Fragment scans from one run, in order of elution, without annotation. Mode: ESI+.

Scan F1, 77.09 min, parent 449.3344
99.103 7
141.044 16
142.151 12
155.088 8
247.194 5
290.082 12
291.149 24
307.221 6
308.247 6
309.255 9
349.271 7
361.291 12
362.249 5
373.460 5
389.350 27
403.311 9
404.268 9
407.222 5
413.409 8
431.343 100
432.382 16
433.227 5

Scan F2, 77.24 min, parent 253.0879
111.095 5
115.075 6
123.112 3
135.033 6
139.160 2
141.187 2
153.044 2
156.202 5
169.206 7
175.049 10
177.096 12
192.956 28
195.161 15
196.053 3
197.059 6
198.178 3
207.162 11
211.009 78
217.222 6
225.200 4
235.106 100
236.203 9

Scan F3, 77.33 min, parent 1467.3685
422.432 9
531.655 8
571.609 9
614.849 7
734.641 17
736.905 10
802.857 9
940.840 8
959.962 10
972.885 10
1090.504 8
1109.300 9
1122.056 10
1148.661 18
1294.484 8
1357.175 11
1398.057 7
1406.737 10
1408.289 7
1449.860 14
1451.334 100
1452.022 10

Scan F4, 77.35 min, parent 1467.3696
443.288 20
585.723 14
597.788 25
620.799 29
734.644 20
801.925 27
849.474 26
871.684 18
872.680 28
1189.187 8
1411.814 35
1414.996 27
1416.498 31
1430.765 8
1448.664 100
1449.488 30
1451.495 17

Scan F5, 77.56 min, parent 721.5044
184.029 72
433.190 16
477.574 21
499.362 16
561.449 16
580.651 26
587.572 19
623.511 29
632.462 15
639.497 19
647.400 32
661.206 100
661.915 20
663.765 15
665.561 29
677.480 27
684.802 16
700.675 19
703.011 94
703.718 61
704.610 32
709.744 30

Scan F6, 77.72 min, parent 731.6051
183.971 100
340.281 4
355.094 3
392.395 17
393.379 20
441.334 3
545.479 3
569.645 3
599.357 3
618.475 3
625.188 3
633.824 3
637.547 3
643.589 2
646.322 5
657.430 6
671.728 12
695.690 2
699.508 2
712.958 7
713.764 36
715.030 5

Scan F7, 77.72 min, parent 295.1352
95.085 44
107.084 34
109.064 33
109.101 92
123.080 100
123.116 66
126.911 30
137.096 65
137.132 29
149.132 69
151.109 28
178.973 60
180.914 31
207.099 78
227.047 31
269.126 26
277.101 35
277.197 63
278.222 41

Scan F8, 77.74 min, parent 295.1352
111.148 4
123.148 7
136.832 5
155.083 3
157.117 3
165.082 4
179.079 8
193.215 7
207.129 13
213.185 3
221.088 5
235.173 17
237.203 15
239.090 4
241.152 7
249.121 8
251.140 4
253.116 9
259.293 10
263.266 7
277.257 100
278.222 27

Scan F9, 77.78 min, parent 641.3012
249.295 17
267.266 66
283.320 100
311.347 12
339.966 13
357.081 23
414.212 13
453.246 29
454.031 22
465.308 13
508.484 11
511.274 11
552.892 34
567.232 25
571.624 11
581.475 18
582.768 17
583.391 22
598.405 23
604.704 14
623.660 85
624.451 62

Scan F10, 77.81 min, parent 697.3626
311.315 92
312.052 8
323.396 43
365.284 8
437.209 10
439.090 7
449.088 7
467.533 6
573.603 18
577.883 14
599.653 100
608.519 9
609.522 14
623.535 8
639.797 7
655.153 12
662.048 7
665.629 12
679.023 36
679.812 28
680.540 67
688.647 13

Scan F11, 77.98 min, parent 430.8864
99.067 1
208.889 9
210.963 4
318.915 43
320.923 100
343.157 4
374.105 1
394.942 2
412.392 2
413.309 5
414.419 1

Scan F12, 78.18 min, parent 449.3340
141.184 19
142.166 14
261.222 9
277.261 7
281.261 8
290.088 16
291.152 14
346.946 11
349.184 10
364.870 13
375.300 10
388.207 8
389.282 19
391.319 23
404.345 9
405.348 8
407.315 11
413.426 15
421.496 7
431.355 100
432.378 24
433.292 7

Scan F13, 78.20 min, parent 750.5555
184.006 14
361.364 29
364.283 45
365.373 45
366.306 14
386.359 7
387.344 15
390.312 68
412.356 14
601.791 11
609.578 100
617.495 14
652.718 13
665.267 12
689.199 7
691.944 10
692.637 9
705.703 8
707.668 79
731.762 19
732.739 46
733.717 19

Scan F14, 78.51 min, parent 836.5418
184.013 10
185.022 4
373.290 6
487.387 7
508.467 18
512.783 3
530.357 5
552.321 32
553.195 5
629.205 5
635.615 4
651.581 100
691.666 8
695.474 9
713.875 5
738.575 15
749.654 14
776.577 5
777.720 36
793.631 10
818.551 5

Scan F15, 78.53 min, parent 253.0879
95.116 7
107.858 5
123.108 14
141.087 8
151.164 5
152.153 8
155.180 5
165.186 9
169.140 9
175.056 13
177.021 5
179.060 9
183.139 5
192.989 48
194.862 37
197.093 15
207.228 32
209.198 11
210.996 80
217.138 23
221.116 9
235.175 100

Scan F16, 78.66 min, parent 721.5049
184.101 100
327.099 67
365.451 25
369.263 31
418.117 26
441.341 35
465.433 39
485.404 38
501.964 27
505.370 29
560.720 34
589.344 52
595.413 35
600.893 28
623.523 62
647.628 25
658.596 27
661.502 49
676.264 32
703.067 94
703.776 72
704.533 52

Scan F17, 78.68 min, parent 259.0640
105.062 4
117.036 10
135.164 6
153.181 6
161.096 4
171.036 13
175.118 6
177.033 4
185.120 16
187.100 16
199.112 39
201.026 3
203.221 15
213.107 25
216.154 9
217.112 20
224.058 9
230.270 22
231.140 15
240.270 18
241.172 100
242.022 6

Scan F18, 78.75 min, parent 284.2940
111.140 1
114.132 1
128.150 2
135.122 2
143.106 1
149.123 2
150.169 2
156.156 2
164.210 2
171.107 1
177.126 1
182.231 1
185.230 2
191.970 2
199.218 2
224.024 2
227.264 1
248.287 40
249.265 9
266.236 73
267.217 16
284.292 100

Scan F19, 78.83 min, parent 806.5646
184.049 100
253.244 3
315.387 3
446.290 2
451.093 2
462.453 4
522.193 2
535.504 4
540.617 3
623.646 6
655.976 3
665.725 8
704.705 3
708.523 3
719.438 10
747.378 64
748.683 4
763.616 10
771.054 4
774.398 4
788.692 21
789.647 8

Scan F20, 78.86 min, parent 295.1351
123.058 5
137.023 5
159.131 5
169.078 4
177.082 4
179.076 7
181.062 7
193.171 11
195.180 5
197.199 6
207.109 7
219.114 5
221.153 6
223.193 6
235.151 18
237.051 35
249.283 12
253.304 7
259.228 8
267.179 8
277.221 100
278.240 15

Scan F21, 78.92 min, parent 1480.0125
578.579 1
601.742 3
602.610 4
603.608 35
604.684 4
605.724 2
625.709 1
628.754 1
851.555 2
852.709 2
853.682 1
859.667 6
875.633 13
876.602 22
877.568 100
878.614 16
879.559 5
900.663 1
901.643 4
902.637 5
903.607 3

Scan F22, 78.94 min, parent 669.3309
283.283 100
297.117 12
311.387 69
313.367 24
340.071 30
358.917 11
377.104 17
409.385 13
441.211 24
481.332 15
527.437 16
550.855 13
565.514 16
571.565 19
575.391 13
581.679 20
610.100 25
610.959 91
633.675 21
650.570 36
651.509 58
652.567 28

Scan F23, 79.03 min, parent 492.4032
239.121 1
245.085 1
270.313 1
299.215 2
320.131 1
335.328 1
380.328 2
403.338 1
404.236 3
407.107 2
432.674 6
433.518 2
434.333 3
445.180 1
447.333 100
448.694 2
457.359 2
462.804 1
473.745 3
474.405 15
475.353 7
484.002 1

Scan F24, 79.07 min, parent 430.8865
208.988 8
210.909 5
311.210 5
318.865 50
320.001 2
320.913 100
321.748 2
343.078 2
412.411 3
413.246 3

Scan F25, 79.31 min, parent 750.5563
184.032 10
266.320 9
361.233 12
364.313 41
365.381 23
366.347 32
386.280 14
387.201 13
390.282 88
412.280 17
441.371 14
493.193 10
605.499 13
609.539 80
652.646 19
689.695 10
706.376 11
707.593 100
708.615 13
714.352 15
731.656 26
732.571 35

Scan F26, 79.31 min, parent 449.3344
92.016 51
95.086 58
100.087 48
107.966 57
149.023 100
149.059 57
178.995 60
226.170 50
256.899 51
265.774 53
374.152 51
413.175 56

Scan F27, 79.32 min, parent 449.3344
141.150 14
142.107 8
246.219 6
281.246 5
290.330 18
291.293 28
304.346 7
308.367 9
309.237 6
319.070 6
335.277 6
337.375 10
361.307 8
365.104 10
367.246 9
389.260 26
390.184 11
391.267 23
393.167 6
431.330 100
432.285 31
433.251 8

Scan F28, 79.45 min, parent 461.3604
141.087 8
155.056 24
255.176 22
269.063 11
289.193 41
303.245 40
309.261 8
313.077 12
321.155 13
373.378 30
374.214 9
376.141 16
399.409 14
401.316 52
403.126 29
405.324 20
415.275 9
417.369 9
423.352 10
425.297 9
443.357 100
444.435 32

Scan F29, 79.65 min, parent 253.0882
81.056 3
95.109 5
115.057 4
123.035 5
133.089 3
141.162 5
147.193 2
151.196 2
158.145 3
165.142 7
169.039 3
189.130 5
191.205 9
193.074 27
195.071 17
196.166 4
197.242 11
207.097 21
210.138 2
211.148 100
217.219 19
235.161 93

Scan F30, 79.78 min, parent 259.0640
90.112 59
121.158 8
124.927 9
157.033 20
161.089 22
170.109 25
175.058 14
177.020 14
185.182 26
198.029 10
200.158 21
210.980 15
213.056 67
213.991 8
215.055 15
217.078 54
217.987 8
227.109 9
230.186 10
231.188 8
241.137 100
242.035 14

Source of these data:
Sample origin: Mus musculus
MS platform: LTQ Orbitrap Velos
Preparation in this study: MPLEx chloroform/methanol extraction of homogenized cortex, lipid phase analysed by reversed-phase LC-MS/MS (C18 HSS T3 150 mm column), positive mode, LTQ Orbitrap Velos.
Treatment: wild-type West Nile virus
Material: brain cortex
Method: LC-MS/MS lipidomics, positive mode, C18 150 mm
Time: 2 days
Extract: MPLEx chloroform/methanol, lipid phase
Strain: C57BL/6J
Title: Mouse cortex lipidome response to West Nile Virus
